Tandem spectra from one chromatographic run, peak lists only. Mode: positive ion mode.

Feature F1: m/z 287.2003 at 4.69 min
287.200(676), 269.190(999), 251.179(615), 227.143(129), 215.143(127), 211.148(129), 209.132(225), 197.132(976), 195.117(386), 185.132(142), 159.116(433), 157.101(217), 155.086(130), 145.101(418), 131.085(121), 123.080(323), 119.085(181), 109.065(126), 107.086(187), 105.070(140), 95.086(174), 81.070(176)

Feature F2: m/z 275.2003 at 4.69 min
275.201(813), 173.132(266), 161.132(247), 159.117(372), 149.096(223), 147.117(873), 145.101(326), 133.101(999), 131.085(338), 121.101(281), 119.086(942), 109.101(240), 107.086(361), 105.070(962), 95.086(426), 93.070(401), 91.055(539), 81.070(505), 79.055(264), 69.070(290), 67.055(332), 55.055(233)

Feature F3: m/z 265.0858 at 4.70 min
265.084(32), 247.075(111), 238.094(124), 237.091(999), 220.083(32), 219.080(267), 210.099(36), 209.096(283), 191.085(84), 181.101(35), 166.050(50), 159.044(260), 131.049(141), 123.044(54), 121.028(36), 115.054(66), 105.034(58), 92.058(31), 91.055(570)

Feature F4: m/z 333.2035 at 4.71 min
333.203(999), 212.162(51), 203.105(56), 131.049(58), 98.921(45), 93.070(52), 81.070(59)

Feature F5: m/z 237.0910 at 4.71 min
237.091(999), 220.084(25), 219.080(186), 213.923(43), 210.099(28), 209.096(180), 201.923(15), 194.072(17), 191.085(55), 183.912(28), 181.101(25), 169.933(13), 160.047(16), 159.044(239), 131.049(81), 121.101(15), 115.054(37), 105.034(34), 95.086(16), 92.058(14), 91.055(179), 55.935(28)

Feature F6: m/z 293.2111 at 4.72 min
275.204(514), 250.170(485), 249.163(558), 223.148(885), 209.133(417), 157.101(398), 149.096(413), 145.101(430), 133.101(649), 121.101(547), 119.086(490), 109.102(444), 107.086(875), 105.070(657), 95.086(669), 95.049(438), 93.070(591), 85.065(635), 83.086(401), 81.070(999), 67.055(478), 55.055(438)

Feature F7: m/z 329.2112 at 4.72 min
329.212(334), 311.201(570), 293.190(717), 251.179(316), 249.164(225), 223.148(232), 209.132(244), 199.148(288), 195.116(231), 185.132(232), 159.116(327), 157.101(333), 145.101(314), 143.086(267), 121.101(292), 119.086(457), 107.086(639), 105.070(227), 95.086(233), 93.070(414), 85.065(248), 81.070(999)

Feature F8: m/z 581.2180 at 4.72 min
414.139(50), 413.138(252), 372.131(134), 371.128(999), 353.117(41), 349.122(36), 343.132(67), 329.117(159), 325.121(43), 263.071(47), 225.055(219), 197.059(62), 175.039(43), 131.049(170), 105.034(35), 91.055(51)

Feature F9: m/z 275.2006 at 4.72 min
275.201(720), 257.189(130), 173.132(144), 161.132(165), 159.117(225), 149.096(130), 147.117(693), 145.101(269), 133.101(999), 131.085(226), 121.101(179), 119.086(629), 107.086(219), 105.070(702), 95.086(277), 93.070(280), 91.055(428), 81.070(403), 79.055(174), 69.070(202), 67.055(209), 55.055(184)

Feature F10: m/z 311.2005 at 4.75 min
311.200(975), 294.193(526), 293.190(999), 251.178(625), 250.170(516), 249.164(653), 235.148(594), 223.148(661), 221.132(333), 209.133(569), 195.117(612), 169.101(340), 157.101(739), 145.101(454), 131.085(374), 119.085(428), 107.086(453), 105.070(389), 95.086(359), 93.070(370), 85.065(327), 81.070(811)

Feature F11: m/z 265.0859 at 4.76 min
247.075(57), 238.094(131), 237.091(999), 219.080(168), 209.096(232), 191.086(47), 181.101(33), 166.050(31), 159.044(126), 131.049(90), 115.054(74), 92.058(30), 91.055(627)

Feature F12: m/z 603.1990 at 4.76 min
603.198(999), 585.190(9), 435.121(23), 409.140(7), 408.133(32), 378.120(7), 364.142(8), 363.129(7), 320.098(24), 319.095(12), 311.104(10), 264.076(8), 245.095(7), 233.090(9), 232.108(8), 232.086(143), 231.078(9), 207.079(11), 175.036(8), 131.049(9), 117.031(80), 113.060(7)

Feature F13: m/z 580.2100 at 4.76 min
413.138(207), 371.128(999), 329.116(175), 327.102(84), 297.110(102), 264.073(50), 263.070(233), 239.070(52), 225.055(193), 223.075(148), 197.060(52), 196.084(55), 195.080(252), 193.101(62), 175.039(58), 165.055(306), 161.023(55), 151.039(75), 132.053(103), 131.049(725), 105.034(67), 91.054(85)

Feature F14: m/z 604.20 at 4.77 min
604.202(999), 451.150(12), 435.122(15), 409.231(10), 409.137(40), 408.135(38), 364.144(22), 349.121(9), 336.149(20), 311.104(20), 249.088(12), 245.094(15), 233.090(55), 232.085(213), 231.079(20), 152.067(11), 131.049(16), 117.031(146), 88.077(9), 81.070(12), 71.930(8), 50.974(8)

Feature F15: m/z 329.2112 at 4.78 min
329.211(375), 311.201(622), 293.190(892), 251.180(249), 223.148(262), 209.133(357), 183.117(261), 171.117(291), 165.091(390), 159.117(309), 157.101(395), 151.112(262), 145.101(386), 135.080(296), 131.085(325), 121.101(301), 119.086(532), 107.086(577), 105.070(288), 95.086(276), 93.070(326), 81.070(999)

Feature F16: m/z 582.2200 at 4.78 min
414.141(94), 413.138(193), 372.131(400), 371.127(999), 343.132(51), 330.120(58), 329.117(200), 325.121(47), 311.107(33), 267.065(33), 263.070(53), 226.058(58), 225.054(233), 199.075(35), 197.059(69), 175.039(50), 131.049(202), 105.033(65), 91.055(70)

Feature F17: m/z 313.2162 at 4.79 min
313.216(460), 295.205(999), 277.194(426), 269.190(190), 251.179(455), 235.148(226), 221.132(216), 211.148(265), 209.133(214), 195.117(315), 183.117(187), 169.101(161), 159.117(213), 157.101(397), 145.101(241), 133.101(212), 119.086(165), 109.101(216), 107.086(253), 95.086(210), 93.070(164), 81.070(179)

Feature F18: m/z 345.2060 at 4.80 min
327.196(999), 309.185(570), 291.173(318), 285.185(403), 281.189(300), 267.174(621), 249.164(386), 187.111(784), 173.096(408), 171.117(334), 165.091(407), 157.101(364), 145.101(611), 143.085(350), 139.075(308), 131.085(364), 119.085(353), 111.080(332), 107.086(525), 95.086(998), 93.070(645), 81.070(384)

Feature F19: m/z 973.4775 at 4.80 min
852.442(282), 851.439(999), 833.428(95), 815.418(42), 808.416(100), 807.412(382), 547.288(45), 489.232(34), 472.224(31), 471.220(313), 403.206(31), 327.141(240), 97.065(56), 95.049(42), 85.029(35)

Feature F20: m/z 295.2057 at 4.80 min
295.205(999), 277.194(480), 262.170(132), 251.179(317), 237.164(134), 235.148(224), 221.133(243), 209.132(161), 207.117(147), 197.133(141), 195.117(248), 183.117(175), 171.116(143), 159.117(143), 157.101(396), 145.101(144), 143.085(158), 133.101(150), 107.086(153), 95.086(192), 93.070(172), 81.070(250)

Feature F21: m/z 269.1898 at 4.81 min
269.190(900), 252.182(131), 251.179(999), 223.148(122), 211.148(126), 209.132(414), 195.117(369), 183.117(126), 171.116(135), 169.101(124), 159.116(159), 157.101(331), 145.101(259), 143.085(127), 131.085(160), 121.101(114), 119.085(127), 107.086(360), 105.070(181), 95.086(130), 93.070(141), 81.070(168)

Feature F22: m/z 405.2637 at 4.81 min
277.216(220), 212.118(90), 161.132(83), 149.132(224), 147.117(129), 135.117(438), 133.101(155), 121.101(373), 119.086(131), 111.044(437), 109.101(92), 107.086(379), 105.070(98), 95.086(227), 93.070(398), 83.050(999), 81.070(255), 79.055(210), 69.070(101), 67.055(206), 65.039(94), 55.055(141)

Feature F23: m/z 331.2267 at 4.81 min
313.216(999), 295.206(550), 277.195(353), 269.188(330), 267.210(271), 251.179(547), 231.138(452), 197.133(256), 183.117(243), 175.112(265), 159.117(569), 157.101(449), 145.101(559), 137.096(240), 133.101(292), 123.117(235), 119.086(410), 109.102(286), 107.086(326), 95.086(330), 93.070(291), 81.071(418)

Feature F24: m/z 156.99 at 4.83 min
142.078(34), 133.975(227), 125.003(474), 115.964(999), 106.992(309), 97.008(149), 92.948(99), 78.997(52), 74.938(287)

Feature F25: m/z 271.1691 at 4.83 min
271.169(316), 253.158(230), 229.158(271), 213.127(999), 211.148(460), 209.132(249), 195.116(753), 171.117(712), 169.101(460), 159.116(314), 157.101(332), 145.101(421), 143.085(310), 135.080(609), 119.086(233), 109.065(726), 107.086(466), 105.070(588), 95.086(288), 93.070(318), 81.070(268), 71.050(248)

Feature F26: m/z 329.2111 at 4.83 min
329.210(342), 311.200(693), 293.190(700), 241.159(273), 227.142(306), 223.148(372), 203.106(461), 199.148(320), 195.117(338), 165.091(364), 159.117(337), 157.101(396), 151.112(284), 145.101(479), 143.086(276), 135.080(525), 119.086(611), 107.086(521), 105.070(309), 95.086(359), 93.070(365), 81.070(999)

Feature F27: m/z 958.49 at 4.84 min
958.482(63), 837.450(145), 836.447(869), 835.444(999), 818.441(48), 817.434(54), 792.422(226), 791.418(277), 327.141(71), 145.026(46), 113.060(40), 85.029(51)

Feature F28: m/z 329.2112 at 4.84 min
312.205(304), 311.200(579), 293.190(560), 269.189(263), 227.143(265), 223.148(289), 203.107(481), 183.117(252), 165.091(382), 159.116(294), 157.101(366), 151.112(302), 145.101(498), 143.085(286), 135.081(516), 119.086(628), 107.086(528), 105.070(256), 95.086(389), 93.070(414), 83.050(281), 81.070(999)

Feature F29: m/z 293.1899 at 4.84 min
293.189(999), 275.178(330), 251.179(184), 250.171(359), 249.164(399), 235.148(230), 233.133(146), 223.148(514), 221.132(139), 209.132(340), 207.117(151), 195.117(165), 157.101(286), 145.101(128), 143.085(134), 131.086(156), 119.086(203), 107.086(171), 105.070(148), 93.070(130), 85.065(426), 81.070(222)

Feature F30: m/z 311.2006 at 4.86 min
311.200(999), 294.193(400), 293.190(805), 275.178(348), 251.178(536), 251.143(348), 250.170(462), 249.164(429), 235.148(383), 223.148(839), 209.133(508), 195.117(443), 183.117(343), 171.117(349), 169.101(340), 157.101(602), 145.101(374), 119.086(372), 107.086(371), 105.070(384), 85.065(391), 81.070(895)

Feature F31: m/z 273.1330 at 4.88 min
153.055(106), 135.080(108), 131.070(161), 127.039(94), 125.060(138), 121.065(155), 113.060(116), 109.065(108), 99.044(98), 97.065(999), 95.050(156), 93.070(125), 87.044(202), 85.065(193), 85.029(153), 83.050(160), 81.070(91), 79.055(298), 71.050(100), 69.070(265), 59.050(88), 57.034(119)

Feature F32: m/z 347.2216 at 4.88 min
329.210(507), 311.200(706), 241.159(346), 229.158(364), 227.143(459), 223.148(361), 203.106(688), 199.148(426), 173.096(399), 161.096(431), 159.116(432), 157.101(412), 147.080(635), 145.101(440), 129.055(504), 111.044(462), 101.060(498), 95.086(463), 93.070(381), 83.050(999), 81.070(641), 63.952(455)

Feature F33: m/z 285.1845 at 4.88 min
285.185(999), 267.174(439), 249.163(135), 239.179(89), 225.163(82), 211.148(78), 195.117(154), 183.117(100), 175.111(107), 173.096(86), 161.096(120), 159.117(100), 157.101(160), 145.101(172), 143.085(120), 137.096(90), 131.085(85), 123.080(353), 121.065(106), 107.086(111), 105.070(86), 95.086(118)

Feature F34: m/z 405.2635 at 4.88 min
277.216(226), 161.133(73), 149.132(282), 147.117(150), 145.101(76), 135.117(468), 133.101(168), 121.101(380), 119.086(136), 111.044(420), 109.101(95), 107.086(324), 105.070(73), 95.086(223), 95.049(148), 93.070(376), 83.050(999), 81.070(276), 79.055(189), 67.055(224), 65.039(99), 55.055(132)

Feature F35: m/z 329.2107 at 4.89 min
329.210(405), 311.200(999), 293.189(881), 249.163(317), 223.148(421), 209.132(305), 203.107(591), 195.117(353), 183.117(309), 171.117(311), 165.091(577), 159.117(346), 157.101(491), 151.112(452), 145.101(507), 135.080(421), 119.086(669), 107.086(623), 105.070(301), 95.086(291), 93.070(354), 81.070(736)

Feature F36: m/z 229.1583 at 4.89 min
229.158(336), 201.127(32), 187.111(160), 174.099(57), 173.096(482), 161.096(340), 159.080(292), 148.083(87), 147.080(999), 145.065(50), 135.080(100), 122.068(47), 121.101(37), 121.065(753), 105.070(34), 95.086(542), 93.070(54), 83.086(164), 81.070(105), 69.070(49), 67.055(56), 55.055(44)

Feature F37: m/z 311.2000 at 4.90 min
311.200(999), 293.190(878), 275.179(266), 251.179(408), 251.144(236), 250.171(311), 249.164(402), 235.148(346), 223.148(650), 209.133(390), 207.117(234), 195.117(446), 183.117(259), 157.101(514), 155.086(225), 145.101(354), 143.085(242), 131.086(263), 119.086(304), 107.086(256), 105.070(229), 81.070(398)

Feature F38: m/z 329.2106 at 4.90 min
329.211(414), 312.204(533), 311.200(936), 294.193(443), 293.189(832), 251.179(383), 223.148(500), 203.106(684), 195.117(419), 165.091(589), 159.117(418), 157.101(577), 151.111(416), 145.101(481), 143.085(373), 135.080(553), 119.086(816), 107.086(721), 105.070(449), 95.086(357), 93.070(474), 81.070(999)

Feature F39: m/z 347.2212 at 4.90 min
329.211(449), 311.200(525), 241.158(345), 227.142(414), 203.106(668), 199.148(496), 173.096(448), 161.096(508), 159.117(467), 157.101(498), 147.080(648), 145.101(499), 129.055(527), 121.065(434), 119.086(419), 111.044(361), 107.085(319), 101.060(541), 95.086(369), 93.070(396), 83.049(999), 81.070(694)

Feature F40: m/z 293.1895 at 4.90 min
293.190(999), 275.179(274), 260.156(154), 251.179(145), 250.171(234), 249.164(318), 247.148(95), 237.127(111), 235.148(183), 233.132(124), 223.148(471), 221.132(122), 219.117(99), 209.132(246), 207.117(122), 195.117(168), 181.101(125), 169.101(100), 157.101(193), 155.085(94), 143.085(98), 85.065(257)

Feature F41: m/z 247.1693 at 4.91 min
229.159(107), 187.112(51), 173.096(175), 161.096(200), 159.081(80), 147.080(346), 135.081(34), 133.065(43), 122.068(60), 121.101(32), 121.065(999), 95.086(267), 83.086(37)

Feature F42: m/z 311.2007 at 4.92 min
311.201(999), 294.193(379), 293.190(776), 251.179(454), 250.170(412), 249.164(407), 235.148(407), 223.148(725), 209.133(442), 195.117(515), 183.117(310), 181.101(269), 169.101(282), 157.101(570), 145.101(351), 143.086(292), 119.086(309), 107.086(307), 105.070(346), 95.086(274), 93.070(270), 81.070(537)

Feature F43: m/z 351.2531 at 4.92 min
259.206(999), 241.195(213), 185.133(211), 171.117(222), 161.133(443), 159.117(297), 149.133(346), 147.117(732), 145.101(278), 135.117(599), 133.101(690), 131.086(243), 121.101(542), 119.086(583), 107.086(588), 105.070(451), 95.086(409), 93.070(702), 91.055(253), 81.070(497), 79.055(425), 67.055(334)

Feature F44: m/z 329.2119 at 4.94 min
329.210(431), 311.200(955), 293.190(827), 269.190(327), 227.143(306), 223.148(395), 203.106(711), 195.117(503), 183.117(314), 165.091(472), 159.116(395), 157.101(478), 151.111(480), 145.101(372), 135.080(422), 131.086(359), 121.065(341), 119.086(609), 107.086(474), 105.070(350), 93.070(302), 81.070(999)

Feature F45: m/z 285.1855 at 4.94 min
285.185(999), 267.174(424), 249.163(134), 239.179(96), 225.163(95), 195.117(167), 183.117(110), 175.111(87), 173.096(84), 161.096(120), 159.116(88), 157.101(167), 145.101(165), 143.085(128), 137.096(87), 133.101(76), 131.049(76), 123.081(285), 121.065(103), 107.086(89), 95.086(121), 81.070(95)

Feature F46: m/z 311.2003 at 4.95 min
311.201(999), 293.190(820), 275.179(230), 251.179(418), 251.144(268), 250.171(309), 249.164(469), 235.148(346), 223.148(628), 209.133(410), 195.117(418), 183.117(261), 169.102(252), 157.102(466), 145.101(277), 143.086(287), 119.086(261), 107.086(301), 105.070(278), 93.070(259), 85.065(243), 81.071(496)

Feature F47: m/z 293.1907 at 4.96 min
293.190(999), 275.179(313), 260.157(159), 251.179(179), 250.172(320), 249.164(369), 247.149(111), 235.148(195), 233.133(134), 223.148(545), 221.133(138), 209.133(285), 207.117(142), 195.117(219), 181.102(124), 157.101(210), 155.086(131), 145.102(135), 143.086(113), 105.070(117), 85.065(365), 81.071(188)

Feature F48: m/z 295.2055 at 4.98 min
295.205(999), 277.194(231), 251.179(256), 237.163(171), 225.163(282), 221.132(270), 211.148(264), 209.132(194), 197.132(158), 195.116(213), 183.117(171), 171.116(198), 157.101(687), 143.085(235), 107.086(222), 105.070(155), 95.086(152), 93.070(203), 85.065(481), 81.070(467), 71.050(148), 67.055(161)

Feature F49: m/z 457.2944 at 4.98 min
295.205(116), 251.179(37), 223.149(34), 159.116(31), 157.101(52), 147.044(216), 145.086(71), 143.085(34), 127.075(51), 114.063(46), 113.060(841), 107.086(63), 95.086(30), 95.049(360), 93.070(34), 87.044(38), 85.065(72), 71.050(49), 70.037(33), 69.034(999), 67.055(85), 59.050(77)

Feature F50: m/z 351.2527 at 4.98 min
259.205(999), 241.195(246), 185.132(251), 175.148(250), 161.132(555), 159.117(302), 149.132(375), 147.117(836), 145.101(275), 135.117(623), 133.101(751), 131.085(247), 121.101(516), 119.086(653), 107.086(566), 105.070(429), 95.086(404), 93.070(725), 91.054(296), 81.070(484), 79.055(343), 67.055(341)

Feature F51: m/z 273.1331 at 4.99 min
137.060(105), 131.085(110), 131.070(167), 127.039(114), 125.060(126), 121.065(165), 111.044(104), 109.065(143), 105.070(120), 97.065(999), 95.050(183), 93.070(149), 87.044(266), 85.065(213), 85.029(150), 83.050(200), 81.070(113), 79.055(359), 71.050(112), 69.070(284), 59.050(108), 57.034(156)

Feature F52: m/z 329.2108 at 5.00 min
329.211(444), 311.201(999), 293.190(970), 251.180(354), 249.164(323), 227.143(315), 223.149(412), 203.107(564), 199.149(316), 195.117(358), 165.091(524), 159.117(329), 157.101(414), 151.112(359), 145.102(450), 135.081(514), 119.086(630), 107.086(565), 105.070(359), 95.086(390), 93.070(330), 81.071(960)

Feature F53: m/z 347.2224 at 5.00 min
329.212(535), 319.097(625), 311.202(610), 293.190(459), 241.160(461), 227.143(467), 203.107(689), 199.148(420), 161.096(639), 159.117(551), 157.102(398), 147.081(618), 145.102(456), 129.055(471), 121.065(444), 111.044(455), 107.086(412), 105.070(437), 101.060(539), 95.086(522), 83.050(999), 81.071(717)

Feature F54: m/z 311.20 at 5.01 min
311.201(999), 293.191(773), 251.180(316), 251.144(226), 250.172(305), 249.164(394), 235.149(351), 223.149(657), 209.133(397), 195.117(406), 183.118(250), 157.102(438), 155.086(231), 145.102(305), 143.086(237), 131.086(247), 119.086(293), 107.086(223), 105.071(276), 95.086(208), 93.070(221), 81.071(341)

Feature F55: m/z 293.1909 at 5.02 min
293.190(999), 275.180(291), 260.156(160), 251.179(155), 250.172(260), 249.164(321), 237.128(106), 235.148(225), 233.133(130), 223.148(496), 221.133(130), 209.133(282), 207.117(147), 195.117(183), 181.102(103), 169.101(105), 157.101(228), 143.086(107), 119.086(126), 105.070(120), 85.065(317), 81.070(114)

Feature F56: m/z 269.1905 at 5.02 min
269.190(999), 252.183(107), 251.180(664), 211.148(84), 209.133(215), 198.136(109), 197.133(922), 195.117(449), 185.133(122), 183.117(103), 169.101(91), 159.117(147), 157.101(273), 155.086(115), 145.101(145), 143.086(88), 119.086(83), 107.086(143), 105.070(195), 95.086(98), 93.070(91), 81.070(168)

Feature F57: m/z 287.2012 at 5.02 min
287.201(619), 270.194(113), 269.190(824), 251.180(558), 215.143(130), 211.148(135), 209.133(183), 198.136(111), 197.133(999), 195.117(342), 175.112(117), 161.097(110), 159.117(367), 157.101(261), 147.117(108), 145.101(323), 123.081(274), 109.065(111), 107.086(175), 105.070(141), 95.086(139), 81.070(154)

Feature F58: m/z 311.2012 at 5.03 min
311.200(999), 295.205(375), 294.193(440), 293.190(859), 251.178(640), 250.170(453), 249.163(567), 235.148(503), 223.148(795), 209.132(576), 195.117(603), 183.117(415), 171.117(375), 169.101(386), 157.101(760), 145.101(485), 143.085(429), 119.086(419), 107.086(506), 95.086(378), 85.065(398), 81.070(744)

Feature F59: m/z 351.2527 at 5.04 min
259.206(999), 241.195(262), 185.133(278), 173.132(260), 171.117(297), 161.132(655), 159.117(386), 149.132(395), 147.117(958), 145.101(364), 135.117(667), 133.101(954), 121.101(600), 119.086(642), 107.086(630), 105.070(580), 95.086(465), 93.070(877), 91.055(292), 81.070(619), 79.055(448), 67.055(366)

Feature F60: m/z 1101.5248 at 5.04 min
1101.524(81), 980.490(274), 979.488(999), 961.477(76), 490.198(46), 489.194(450)

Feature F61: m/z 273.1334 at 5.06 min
137.059(101), 135.080(86), 131.070(203), 127.039(97), 125.060(113), 121.065(103), 111.044(89), 109.065(105), 101.060(85), 99.044(94), 97.065(999), 95.049(145), 93.070(97), 87.044(197), 85.065(167), 85.029(154), 83.050(227), 79.055(265), 71.050(91), 69.070(223), 59.050(82), 57.034(102)

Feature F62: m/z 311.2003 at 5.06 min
311.201(999), 293.190(830), 275.180(366), 265.195(395), 251.179(375), 251.143(420), 250.171(358), 249.164(420), 235.148(252), 225.127(252), 223.148(675), 209.133(402), 207.117(189), 195.117(279), 183.117(300), 171.117(213), 157.101(293), 145.101(210), 143.085(185), 119.086(214), 85.065(240), 81.070(515)

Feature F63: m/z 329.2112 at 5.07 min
329.211(301), 312.204(345), 311.201(485), 294.194(445), 293.190(819), 269.190(321), 267.211(367), 251.179(381), 223.148(407), 209.132(299), 203.143(391), 199.148(287), 171.117(323), 159.117(312), 157.101(419), 145.101(336), 131.086(348), 119.086(291), 107.086(884), 105.070(294), 85.065(467), 81.070(999)

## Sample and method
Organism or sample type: Euphorbiaceae
Acquired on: Q-Exactive Plus
Study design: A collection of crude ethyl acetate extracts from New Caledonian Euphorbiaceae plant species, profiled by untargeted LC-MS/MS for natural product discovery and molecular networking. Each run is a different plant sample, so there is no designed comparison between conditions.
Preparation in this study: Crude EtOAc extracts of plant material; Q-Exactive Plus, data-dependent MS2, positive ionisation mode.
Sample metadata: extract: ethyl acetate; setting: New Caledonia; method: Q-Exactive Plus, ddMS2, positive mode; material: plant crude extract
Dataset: New Caledonian Euphorbiaceae part1
Tags: euphorbiaceae, new-caledonia
MassIVE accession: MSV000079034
